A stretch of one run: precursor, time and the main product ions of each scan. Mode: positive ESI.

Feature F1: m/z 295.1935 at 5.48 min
[107.0913, 5],[123.0495, 100],[124.0518, 6],[137.0652, 7],[153.0713, 7],[154.0800, 12],[160.0629, 5],[163.0786, 6],[174.0966, 16],[191.0612, 5],[203.1158, 15],[224.1313, 10],[232.1349, 5],[249.1045, 5]

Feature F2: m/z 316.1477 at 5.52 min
[95.0903, 9],[124.0804, 11],[133.1068, 12],[138.0961, 9],[178.0605, 11],[180.1063, 100],[181.1102, 10],[196.0689, 13],[204.0388, 9],[222.0472, 30],[224.0636, 9],[240.0598, 39],[242.0809, 9],[258.0700, 14]

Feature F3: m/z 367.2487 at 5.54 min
[72.0879, 5],[105.0761, 4],[119.0931, 6],[121.1039, 7],[144.0856, 6],[175.1512, 4],[180.1070, 4],[201.0975, 5],[228.0499, 6],[332.2989, 6],[334.3100, 9],[365.2372, 8],[365.2693, 10],[367.2491, 100]

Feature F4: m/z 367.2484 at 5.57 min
[72.0883, 4],[121.1050, 5],[133.1064, 7],[159.1243, 5],[161.1347, 5],[332.3020, 7],[334.3165, 6],[351.3470, 5],[365.2353, 9],[365.2704, 12],[367.2494, 100]

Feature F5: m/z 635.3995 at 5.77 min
[337.2375, 1],[536.2377, 1],[563.3787, 18],[564.3810, 6],[565.3829, 1],[635.3992, 100]

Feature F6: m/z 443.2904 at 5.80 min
[85.0345, 26],[109.1067, 4],[135.1236, 5],[144.1066, 5],[149.1022, 4],[153.1024, 5],[159.1217, 4],[175.1165, 4],[235.1106, 4],[335.1908, 5],[353.1965, 3],[371.2166, 3],[441.2659, 4],[443.2899, 100]

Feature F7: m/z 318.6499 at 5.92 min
[95.0897, 15],[105.0778, 17],[159.1210, 18],[202.0233, 35],[204.0007, 20],[213.1688, 15],[220.0311, 30],[222.0105, 41],[238.0436, 28],[246.0115, 43],[256.0548, 33],[264.0219, 69],[282.0327, 100],[300.0456, 16]

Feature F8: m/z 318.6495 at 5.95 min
[105.0747, 13],[107.0904, 16],[145.1061, 14],[202.0225, 16],[204.0020, 29],[210.0484, 20],[222.0109, 50],[238.0434, 22],[240.0223, 14],[246.0118, 20],[254.0365, 14],[256.0531, 17],[264.0213, 59],[282.0327, 100]

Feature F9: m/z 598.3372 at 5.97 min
[146.0649, 32],[162.0597, 100],[163.0632, 9],[190.0540, 57],[191.0573, 6],[208.0648, 79],[209.0671, 7],[227.1842, 3],[245.1563, 4],[247.1735, 3],[337.2544, 6],[355.2664, 63],[356.2699, 19],[462.2729, 3]

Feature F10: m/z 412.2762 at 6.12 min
[109.1074, 10],[121.1062, 10],[133.1063, 10],[135.1217, 15],[147.1215, 18],[149.1366, 11],[161.1368, 14],[195.1418, 9],[215.1852, 16],[221.1582, 9],[247.1735, 12],[357.2812, 100],[358.2852, 30],[395.2271, 12]

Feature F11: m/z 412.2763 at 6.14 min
[109.1059, 10],[133.1071, 12],[135.1214, 18],[147.1220, 14],[149.1378, 13],[161.1369, 15],[175.1515, 10],[195.1422, 10],[215.1841, 15],[221.1564, 9],[247.1718, 15],[357.2818, 100],[358.2843, 24],[395.2282, 12]

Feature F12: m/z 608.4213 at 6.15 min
[357.2815, 100],[358.2844, 28],[359.2887, 5],[411.2686, 4],[413.2387, 4],[429.2346, 5],[431.2487, 19],[432.2526, 5],[447.2434, 21],[448.2466, 4],[449.2595, 39],[450.2617, 12],[465.2545, 4],[467.2696, 13]

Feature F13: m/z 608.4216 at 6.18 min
[215.1822, 4],[339.2710, 5],[357.2817, 100],[358.2843, 31],[359.2905, 5],[411.2691, 6],[413.2355, 4],[429.2349, 6],[431.2480, 20],[447.2434, 21],[448.2475, 5],[449.2595, 40],[450.2602, 13],[467.2694, 15]

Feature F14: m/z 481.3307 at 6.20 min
[149.1018, 3],[306.2823, 59],[307.2866, 24],[313.2171, 3],[341.2087, 2],[397.2747, 11],[398.2767, 4],[432.2529, 3],[435.2531, 2],[437.2662, 8],[438.2744, 4],[450.2615, 4],[468.2696, 2],[481.3311, 100]

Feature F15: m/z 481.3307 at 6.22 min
[149.1004, 2],[184.0752, 6],[191.1082, 2],[306.2824, 47],[307.2858, 17],[308.2896, 2],[313.2142, 2],[397.2734, 8],[398.2768, 3],[432.2502, 2],[437.2673, 5],[450.2601, 3],[479.2711, 2],[481.3313, 100]

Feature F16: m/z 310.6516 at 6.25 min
[123.0495, 40],[145.1053, 13],[159.1205, 12],[186.0279, 14],[202.0222, 28],[204.0364, 19],[220.0309, 35],[222.0495, 30],[230.0168, 31],[238.0426, 49],[240.0589, 27],[248.0273, 76],[266.0372, 100],[267.0420, 14]

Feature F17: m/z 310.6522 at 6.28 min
[123.0495, 15],[145.1057, 12],[159.1214, 11],[184.0117, 14],[186.0275, 17],[202.0227, 18],[204.0381, 12],[220.0325, 23],[222.0479, 20],[230.0157, 27],[238.0439, 34],[240.0578, 24],[248.0265, 48],[266.0370, 100]

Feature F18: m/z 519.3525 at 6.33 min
[86.1024, 3],[125.0048, 4],[184.0779, 100],[185.0811, 5],[449.2601, 3],[519.3526, 74]

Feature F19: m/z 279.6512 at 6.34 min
[79.0613, 16],[86.1015, 22],[93.0767, 15],[104.1128, 28],[125.0046, 58],[136.9349, 25],[154.9474, 14],[162.9519, 20],[181.0307, 12],[184.0781, 100],[198.9700, 15],[210.9730, 12],[225.1356, 15],[240.1041, 28]

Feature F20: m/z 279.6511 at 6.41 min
[86.1029, 15],[104.1126, 57],[112.9964, 27],[125.0051, 31],[131.0057, 21],[136.9359, 32],[154.9467, 27],[162.9517, 20],[180.9616, 25],[184.0776, 100],[198.9714, 30],[210.9724, 14],[216.9821, 20],[228.9822, 15]

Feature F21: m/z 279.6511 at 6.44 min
[86.1025, 18],[104.1121, 50],[112.9963, 27],[125.0046, 26],[131.0065, 18],[136.9358, 31],[154.9469, 23],[162.9516, 20],[172.9569, 17],[180.9618, 34],[184.0776, 100],[198.9726, 28],[216.9837, 25],[228.9834, 14]

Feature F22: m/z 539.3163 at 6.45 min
[86.1031, 6],[104.1125, 40],[145.1071, 3],[146.9872, 19],[147.1222, 3],[184.0773, 13],[337.2103, 4],[337.2768, 15],[338.2815, 3],[439.2320, 3],[473.2003, 4],[483.2500, 100],[484.2540, 15],[502.3254, 4]

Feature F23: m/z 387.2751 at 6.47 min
[85.0334, 3],[123.1227, 3],[133.1051, 6],[147.1212, 4],[149.1394, 5],[153.0736, 4],[157.1065, 4],[159.1226, 5],[175.1172, 11],[189.1323, 6],[249.1819, 3],[351.2552, 12],[371.2983, 5],[387.2754, 100]

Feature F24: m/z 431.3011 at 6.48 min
[95.0907, 7],[119.0928, 5],[133.1070, 6],[145.1060, 10],[147.1214, 7],[159.1204, 7],[173.1009, 11],[183.1201, 5],[187.1540, 6],[210.1440, 5],[411.2899, 9],[411.3308, 19],[412.3329, 6],[431.3019, 100]

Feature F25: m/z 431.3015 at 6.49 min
[107.0908, 6],[123.1235, 6],[135.1211, 6],[147.1203, 6],[155.0891, 7],[159.1205, 6],[173.1008, 8],[183.1213, 10],[197.1376, 6],[210.1440, 7],[353.2487, 21],[411.2924, 20],[411.3280, 16],[431.2990, 100]

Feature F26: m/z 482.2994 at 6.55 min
[131.0742, 11],[149.1010, 8],[184.0802, 6],[201.0988, 3],[230.1208, 5],[308.2991, 100],[309.3017, 18],[369.1927, 4],[397.2747, 3],[446.2882, 29],[446.7898, 19],[447.2854, 5],[479.2844, 4],[482.2988, 96]

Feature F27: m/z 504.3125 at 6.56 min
[131.0770, 6],[184.0778, 4],[195.0067, 9],[201.0998, 5],[230.1214, 4],[337.2768, 3],[385.2278, 3],[468.3017, 28],[468.8028, 15],[469.2953, 4],[501.3098, 3],[501.3575, 8],[502.3579, 7],[504.3110, 100]

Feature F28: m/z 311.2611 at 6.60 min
[81.0771, 62],[93.0755, 42],[95.0917, 100],[105.0764, 51],[107.0909, 42],[109.1046, 37],[121.1055, 33],[133.1072, 67],[135.1235, 37],[147.1223, 34],[159.1207, 31],[161.1338, 32],[184.0776, 76],[309.1335, 31]

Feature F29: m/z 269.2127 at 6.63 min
[86.1024, 38],[104.1130, 90],[112.9966, 42],[125.0070, 24],[131.0087, 24],[136.9357, 39],[154.9471, 47],[162.9523, 23],[172.9568, 36],[184.0771, 100],[190.9677, 26],[198.9710, 29],[216.9830, 38],[269.2129, 28]

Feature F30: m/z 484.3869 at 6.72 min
[85.1076, 19],[89.0651, 64],[133.0912, 100],[134.0961, 13],[149.1002, 16],[177.1164, 43],[333.2449, 11],[340.2884, 12],[446.2907, 11],[467.3628, 12],[481.2924, 57],[481.3274, 78],[482.2950, 70],[482.7976, 35]

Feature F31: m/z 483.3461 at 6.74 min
[89.0662, 4],[133.0916, 6],[177.1174, 1],[188.0752, 3],[229.2163, 1],[308.2977, 3],[313.2806, 2],[327.2036, 1],[337.2046, 1],[339.2864, 2],[463.2808, 2],[481.2960, 24],[481.3293, 22],[483.3472, 100]

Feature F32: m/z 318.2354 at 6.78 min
[81.0760, 17],[83.0923, 28],[91.0598, 100],[92.0646, 16],[95.0907, 33],[97.1090, 19],[107.0916, 16],[109.1052, 24],[119.0915, 16],[121.1079, 20],[133.1044, 22],[135.1238, 23],[226.2556, 70],[227.2591, 21]

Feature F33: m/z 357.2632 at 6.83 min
[123.0488, 2],[151.0797, 11],[157.1077, 2],[179.0382, 4],[245.0888, 2],[301.1544, 3],[319.2008, 4],[337.2080, 13],[338.2094, 4],[355.2194, 9],[357.2644, 100]

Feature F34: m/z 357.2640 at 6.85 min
[105.0747, 3],[131.0048, 3],[134.9971, 3],[151.0793, 8],[167.0420, 3],[179.0396, 7],[189.0129, 4],[263.1345, 3],[301.1541, 3],[319.1955, 3],[337.2105, 14],[338.2113, 3],[355.2233, 8],[357.2642, 100]

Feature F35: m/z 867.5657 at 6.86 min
[131.0764, 2],[795.5482, 2],[796.5478, 1],[867.5662, 100]

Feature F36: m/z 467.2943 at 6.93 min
[95.0925, 4],[117.0958, 5],[147.0893, 4],[149.1007, 17],[189.1342, 12],[292.3041, 10],[293.3061, 5],[311.3128, 4],[331.1695, 4],[355.2182, 6],[431.2805, 4],[438.2850, 4],[465.3011, 30],[467.2927, 100]

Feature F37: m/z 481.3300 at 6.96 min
[89.0668, 6],[104.1118, 6],[133.0905, 5],[149.0988, 3],[165.0960, 4],[166.0966, 3],[184.0780, 8],[187.0404, 6],[224.0961, 5],[308.2986, 6],[317.2473, 7],[337.2073, 3],[479.2874, 4],[481.3301, 100]

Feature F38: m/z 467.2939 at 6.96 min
[89.0661, 4],[149.1013, 13],[155.0140, 8],[189.1328, 8],[251.0800, 5],[292.3044, 7],[337.2077, 5],[355.2166, 4],[389.2143, 6],[427.2854, 5],[436.2772, 8],[447.2648, 5],[465.2972, 17],[467.2924, 100]

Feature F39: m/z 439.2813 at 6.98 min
[89.0645, 6],[95.0891, 7],[109.1071, 6],[133.0916, 9],[149.1018, 5],[165.0950, 5],[177.1165, 7],[266.2946, 6],[289.1611, 8],[337.2117, 6],[436.2760, 19],[436.7698, 15],[437.2653, 5],[439.2789, 100]

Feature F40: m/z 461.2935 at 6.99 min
[149.0992, 2],[151.0788, 3],[165.0955, 2],[189.1302, 2],[458.2878, 3],[458.7880, 2],[459.3318, 100],[461.2930, 30]

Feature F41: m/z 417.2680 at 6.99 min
[109.1060, 3],[133.0940, 2],[135.1219, 2],[161.1362, 2],[197.0846, 7],[215.1821, 2],[399.3300, 3],[414.2601, 5],[414.7577, 5],[415.3063, 100],[417.2673, 9]

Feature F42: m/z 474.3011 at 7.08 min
[131.0752, 7],[149.1021, 2],[165.0934, 4],[174.1001, 2],[194.1110, 4],[201.1001, 3],[223.1329, 3],[230.1221, 7],[259.1461, 4],[438.2915, 39],[438.7940, 19],[439.2946, 5],[439.7925, 2],[474.3012, 100]

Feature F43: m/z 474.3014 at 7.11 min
[131.0751, 3],[145.0757, 3],[160.0606, 3],[165.0944, 5],[174.0943, 2],[194.1110, 3],[201.0999, 5],[203.1138, 2],[230.1192, 3],[259.1401, 3],[438.2891, 35],[438.7924, 19],[439.2940, 9],[474.3026, 100]

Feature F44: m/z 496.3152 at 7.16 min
[89.0664, 3],[133.0912, 3],[145.1068, 2],[155.0133, 3],[177.1167, 2],[184.0780, 3],[331.2163, 2],[389.2217, 2],[449.2507, 2],[467.3174, 3],[467.8178, 2],[481.3731, 2],[494.3204, 1],[496.3139, 100]

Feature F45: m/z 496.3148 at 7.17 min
[89.0641, 2],[117.0954, 3],[133.0897, 3],[155.0155, 5],[177.1158, 3],[184.0759, 2],[389.2107, 3],[447.2579, 3],[467.3110, 3],[467.8132, 4],[479.3565, 2],[481.3754, 3],[493.2970, 2],[496.3130, 100]

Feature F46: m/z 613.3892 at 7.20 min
[103.0818, 4],[131.0756, 13],[133.0941, 1],[189.1165, 2],[230.1284, 1],[259.1408, 2],[403.2357, 2],[441.3333, 2],[577.3772, 25],[577.8803, 14],[578.3845, 7],[578.8861, 2],[610.3698, 2],[613.3878, 100]

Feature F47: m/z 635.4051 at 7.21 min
[103.0805, 2],[117.0958, 3],[131.0760, 12],[259.1412, 2],[335.1922, 4],[339.2259, 15],[353.2032, 4],[357.2345, 14],[375.2444, 6],[599.3895, 19],[599.8914, 13],[600.3967, 5],[632.3840, 2],[635.4031, 100]

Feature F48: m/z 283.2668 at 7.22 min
[69.0762, 30],[81.0763, 50],[83.0912, 56],[93.0755, 73],[95.0911, 73],[97.0703, 48],[97.1065, 58],[107.0910, 79],[109.1071, 39],[121.1056, 73],[135.1215, 100],[139.1169, 33],[149.1385, 63],[163.1526, 35]

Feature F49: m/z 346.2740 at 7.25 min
[151.0801, 7],[346.2744, 100]

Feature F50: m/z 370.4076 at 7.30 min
[72.0878, 1],[86.1021, 1],[102.0953, 2],[147.1202, 1],[184.2096, 3],[212.2423, 12],[213.2449, 2],[228.2361, 2],[230.2523, 17],[231.2553, 2],[310.3460, 1],[312.3633, 6],[313.3690, 2],[370.4075, 100]

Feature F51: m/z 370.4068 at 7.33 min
[72.0896, 2],[86.1012, 2],[102.0961, 2],[184.2113, 5],[185.2127, 1],[212.2413, 17],[213.2462, 2],[228.2363, 2],[230.2198, 2],[230.2521, 19],[231.2532, 3],[312.3656, 8],[313.3690, 1],[370.4070, 100]

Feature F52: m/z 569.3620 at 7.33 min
[99.0858, 1],[103.0430, 1],[117.0970, 2],[131.0768, 2],[142.9424, 2],[165.0940, 2],[175.1360, 2],[361.1821, 2],[419.2291, 2],[533.3578, 3],[535.3073, 1],[540.3609, 2],[540.8560, 1],[569.3602, 100]

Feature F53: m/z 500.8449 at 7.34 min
[103.0790, 3],[117.0928, 4],[131.0753, 15],[180.0785, 3],[201.1027, 5],[319.2095, 3],[461.2772, 5],[467.3121, 100],[467.8126, 46],[468.3130, 9],[468.8202, 3],[498.3628, 3]

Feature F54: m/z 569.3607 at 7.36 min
[117.0957, 3],[131.0762, 2],[157.1066, 2],[165.0956, 2],[175.1337, 1],[303.1502, 1],[361.1931, 2],[419.2225, 3],[477.2714, 1],[533.3534, 4],[533.8456, 3],[540.3463, 2],[540.8613, 2],[569.3619, 100]

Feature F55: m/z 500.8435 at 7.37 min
[107.0933, 5],[117.0966, 11],[131.0758, 12],[132.0846, 4],[175.1365, 4],[194.1095, 5],[201.0995, 7],[231.1236, 4],[467.3124, 100],[467.8136, 49],[468.3142, 9],[468.8295, 5],[499.3253, 12]

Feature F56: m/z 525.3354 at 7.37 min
[86.1034, 3],[99.0878, 2],[104.1134, 12],[117.0962, 2],[125.0056, 2],[131.0740, 2],[184.0777, 46],[341.3080, 3],[489.3255, 7],[489.8257, 3],[496.3336, 4],[496.8344, 4],[506.3731, 3],[525.3336, 100]

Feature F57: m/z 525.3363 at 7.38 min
[104.1113, 8],[125.0058, 3],[131.0753, 2],[184.0776, 41],[185.0813, 2],[258.1173, 2],[341.3091, 3],[389.2161, 2],[489.3256, 3],[489.8224, 3],[496.3311, 5],[496.8334, 3],[506.3578, 2],[525.3354, 100]

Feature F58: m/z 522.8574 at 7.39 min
[104.1122, 20],[117.0964, 6],[125.0023, 5],[175.1385, 4],[184.0771, 100],[331.1835, 6],[341.3104, 7],[429.2879, 4],[489.3259, 6],[489.8273, 8],[496.3344, 7],[496.8383, 5],[506.3543, 4],[519.3715, 4]

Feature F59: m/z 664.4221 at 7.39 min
[103.0794, 3],[131.0748, 23],[230.1195, 3],[247.1581, 3],[346.2764, 4],[365.1961, 4],[383.2163, 3],[628.4098, 18],[628.9139, 15],[629.4156, 5],[661.4268, 2],[661.4626, 3],[662.4719, 2],[664.4215, 100]

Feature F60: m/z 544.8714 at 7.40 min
[104.1142, 32],[117.0953, 35],[175.1354, 35],[201.0977, 28],[487.2845, 100],[505.3190, 34],[511.3372, 78],[518.3472, 38],[541.3414, 31]

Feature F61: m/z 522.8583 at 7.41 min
[104.1117, 18],[117.0936, 8],[131.0744, 6],[175.1383, 8],[184.0776, 100],[185.0795, 13],[331.1758, 9],[341.3111, 8],[389.2198, 12],[447.2534, 9],[447.2925, 6],[489.3289, 10],[496.3319, 16],[496.8377, 13]

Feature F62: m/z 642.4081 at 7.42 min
[89.0661, 2],[103.0818, 2],[131.0760, 12],[165.0961, 34],[166.0997, 5],[199.0228, 4],[429.3785, 3],[469.3676, 40],[470.3741, 8],[606.3976, 25],[606.8991, 18],[607.3987, 6],[607.8942, 2],[642.4084, 100]

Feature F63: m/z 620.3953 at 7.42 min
[103.0786, 3],[131.0747, 21],[175.1357, 2],[189.1185, 2],[230.1237, 2],[353.2030, 2],[371.2216, 2],[539.9918, 2],[558.0223, 2],[584.3844, 25],[584.8853, 17],[585.3871, 7],[617.3679, 2],[620.3954, 100]

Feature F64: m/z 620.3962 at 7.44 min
[103.0815, 2],[117.0957, 2],[131.0746, 15],[165.0962, 2],[247.1578, 2],[259.1390, 3],[353.2005, 8],[371.2133, 5],[540.0074, 2],[584.3859, 29],[584.8870, 18],[585.3832, 9],[585.8957, 2],[620.3941, 100]

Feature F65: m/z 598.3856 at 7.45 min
[103.0790, 3],[117.0965, 2],[131.0750, 10],[132.0797, 2],[175.1402, 2],[189.1145, 2],[201.0976, 3],[230.1268, 2],[279.2338, 3],[562.3737, 28],[562.8737, 15],[563.3768, 11],[563.8703, 2],[598.3820, 100]

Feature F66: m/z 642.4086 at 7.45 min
[117.0980, 2],[131.0759, 9],[165.0964, 28],[166.0999, 3],[175.1367, 2],[189.1152, 3],[230.1243, 4],[469.3667, 34],[470.3689, 12],[606.3959, 16],[606.8994, 9],[607.4025, 9],[627.3813, 3],[642.4084, 100]

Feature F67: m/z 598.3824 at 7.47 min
[103.0801, 2],[126.0297, 1],[131.0747, 10],[151.1016, 1],[175.1372, 2],[279.2315, 1],[361.1868, 2],[403.2284, 1],[464.2873, 1],[538.0219, 1],[562.3704, 19],[562.8757, 14],[563.3777, 8],[598.3817, 100]

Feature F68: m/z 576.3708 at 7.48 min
[85.0703, 1],[103.0803, 2],[131.0754, 10],[135.1208, 1],[175.1351, 2],[259.1457, 1],[288.1661, 2],[540.3564, 23],[540.8591, 15],[541.3666, 6],[541.8578, 2],[573.3704, 2],[576.3695, 100]

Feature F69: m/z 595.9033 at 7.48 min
[117.0978, 18],[131.0751, 71],[147.0697, 11],[151.0786, 13],[175.1382, 16],[255.1594, 11],[345.1816, 7],[458.3333, 7],[477.2546, 8],[562.3737, 100],[562.8758, 40],[563.3686, 22],[593.3804, 8],[594.2896, 9]

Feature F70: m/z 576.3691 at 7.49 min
[103.0819, 2],[115.0813, 1],[117.0976, 3],[131.0738, 7],[288.1663, 2],[371.2077, 1],[433.2381, 1],[540.3576, 22],[540.8590, 8],[541.3593, 3],[541.8660, 1],[547.3575, 1],[574.3582, 1],[576.3685, 100]

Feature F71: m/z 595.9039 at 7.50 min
[103.0810, 27],[117.0963, 85],[131.0755, 51],[151.0769, 31],[157.1273, 23],[175.1370, 78],[186.1282, 35],[389.2436, 22],[477.2697, 20],[562.3723, 100],[562.8668, 88],[569.3828, 28],[569.8789, 34],[593.3542, 32]

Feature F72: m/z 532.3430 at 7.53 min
[103.0815, 1],[117.0969, 2],[131.0749, 6],[175.1357, 1],[230.1203, 2],[233.1798, 1],[341.3093, 1],[389.2467, 1],[496.3327, 47],[496.8349, 26],[497.3384, 7],[497.8378, 3],[532.3418, 100]

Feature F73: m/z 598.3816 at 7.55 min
[117.0967, 3],[175.1369, 2],[313.2040, 1],[361.1849, 1],[419.2252, 2],[477.2683, 1],[535.3096, 1],[562.3683, 1],[562.8690, 1],[569.3823, 2],[569.8857, 2],[593.3591, 1],[595.4568, 2],[598.3828, 100]

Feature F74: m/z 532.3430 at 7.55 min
[81.0383, 1],[103.0778, 2],[117.0971, 2],[131.0753, 9],[175.1382, 1],[201.1006, 1],[230.1206, 2],[389.2463, 1],[447.2990, 1],[496.3318, 46],[496.8337, 26],[497.3366, 8],[497.8354, 2],[532.3439, 100]

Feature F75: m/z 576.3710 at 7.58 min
[115.0819, 1],[117.0949, 2],[175.1365, 2],[253.2182, 1],[317.1625, 1],[375.1985, 2],[415.2332, 1],[433.2468, 1],[491.2871, 1],[505.3394, 1],[540.3580, 1],[540.8602, 2],[547.3677, 3],[576.3687, 100]

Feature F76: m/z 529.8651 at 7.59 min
[103.0811, 3],[117.0957, 8],[131.0755, 18],[230.1210, 4],[259.1401, 5],[389.2593, 4],[403.2307, 3],[447.2931, 4],[496.3312, 100],[496.7830, 4],[496.8316, 52],[497.3390, 13],[497.8394, 5],[527.3623, 4]

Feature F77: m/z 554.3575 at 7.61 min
[117.0975, 2],[131.0767, 2],[145.0931, 1],[313.2773, 2],[331.1769, 1],[371.2433, 1],[389.2264, 1],[447.2529, 1],[518.3414, 2],[518.8570, 2],[525.3590, 4],[525.8461, 3],[526.3589, 1],[554.3573, 100]

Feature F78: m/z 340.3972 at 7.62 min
[186.2245, 17],[200.2426, 13],[340.3972, 100]

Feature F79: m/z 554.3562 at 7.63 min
[117.0974, 2],[145.0926, 1],[313.1984, 2],[313.2726, 1],[331.1765, 1],[389.2139, 2],[389.2527, 1],[447.2584, 2],[505.2990, 3],[518.3467, 2],[525.3549, 7],[525.8586, 2],[526.3560, 1],[554.3565, 100]

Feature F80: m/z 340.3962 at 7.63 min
[186.2254, 11],[198.2316, 3],[200.2424, 5],[340.3964, 100]

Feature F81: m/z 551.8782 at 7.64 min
[115.0810, 33],[117.0958, 100],[157.1270, 24],[175.1368, 55],[233.1803, 40],[313.2778, 24],[331.2108, 28],[389.2104, 51],[447.2578, 54],[505.3044, 31],[518.3460, 34],[525.3523, 99],[525.8582, 92],[545.3755, 25]

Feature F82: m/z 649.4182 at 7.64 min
[117.0947, 2],[131.0756, 24],[132.0777, 2],[175.1395, 2],[189.1155, 4],[193.1181, 2],[247.1601, 2],[279.2317, 2],[613.4048, 18],[613.9087, 11],[614.4113, 8],[647.4069, 2],[647.4534, 3],[649.4177, 100]

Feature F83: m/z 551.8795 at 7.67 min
[87.0499, 31],[117.0601, 40],[117.0959, 78],[131.0750, 38],[145.0837, 34],[175.1354, 56],[331.1732, 49],[389.2165, 94],[447.2631, 53],[487.3278, 34],[505.3088, 61],[519.3519, 31],[525.3532, 100],[525.8505, 93]

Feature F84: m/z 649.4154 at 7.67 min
[103.0792, 2],[117.0957, 2],[131.0756, 11],[175.1378, 3],[335.2574, 43],[336.2577, 7],[337.2679, 2],[613.4042, 15],[613.9088, 9],[614.4064, 7],[614.9078, 3],[646.4145, 3],[647.4465, 2],[649.4147, 100]

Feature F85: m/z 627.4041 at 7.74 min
[99.0853, 1],[117.0973, 3],[175.1372, 3],[205.1116, 1],[233.1817, 1],[317.1816, 2],[335.1892, 2],[419.2295, 2],[477.2693, 2],[535.3094, 2],[591.3906, 1],[598.4034, 2],[598.9044, 2],[627.4037, 100]

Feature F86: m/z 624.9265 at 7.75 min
[103.0458, 12],[117.0968, 34],[175.1378, 39],[233.1793, 12],[361.1882, 18],[389.2554, 13],[419.2289, 14],[477.2675, 12],[535.3097, 16],[598.3981, 17],[598.9018, 11],[621.4178, 18],[622.0303, 100],[623.0359, 22]

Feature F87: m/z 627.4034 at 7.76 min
[103.0443, 2],[117.0958, 4],[175.1367, 2],[186.1292, 1],[317.1778, 1],[361.1873, 2],[389.2490, 2],[419.2241, 2],[477.2693, 1],[535.3123, 1],[593.3517, 1],[598.3984, 3],[598.8957, 1],[627.4032, 100]

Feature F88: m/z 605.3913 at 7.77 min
[99.0849, 1],[103.0421, 1],[117.0969, 3],[165.0961, 7],[175.1380, 2],[313.2047, 2],[375.2043, 2],[433.2416, 1],[491.2809, 2],[549.3282, 1],[569.3841, 2],[576.3917, 2],[576.8846, 1],[605.3901, 100]

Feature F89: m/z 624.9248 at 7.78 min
[99.0850, 12],[103.0447, 11],[117.0964, 31],[147.0705, 12],[157.1084, 13],[175.1371, 25],[419.2265, 16],[593.3506, 15],[598.4019, 21],[598.9008, 18],[621.4098, 24],[621.9084, 13],[622.0298, 100],[623.0274, 18]

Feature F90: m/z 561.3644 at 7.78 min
[103.0803, 2],[117.0954, 3],[131.0740, 7],[175.1376, 3],[389.2571, 2],[461.2758, 2],[525.3514, 41],[525.8553, 32],[526.3525, 8],[526.8554, 3],[558.0232, 2],[558.3576, 2],[559.3845, 2],[561.3627, 100]

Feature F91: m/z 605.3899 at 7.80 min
[103.0435, 1],[117.0971, 2],[165.0938, 3],[175.1385, 2],[375.1978, 2],[433.2413, 2],[491.2860, 1],[549.3171, 1],[569.3810, 1],[569.8812, 1],[576.3875, 3],[576.8912, 2],[603.4133, 2],[605.3890, 100]

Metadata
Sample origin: Mus musculus
Instrument: impact
Latitude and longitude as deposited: 32.84 N, 117.26 W
Material: feces
Health: healthy
Extract: 50% methanol
Time: day 24 post-infection
Method: LC-MS C18 positive ESI, maXis Impact
Infection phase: post
Treatment: uninfected control
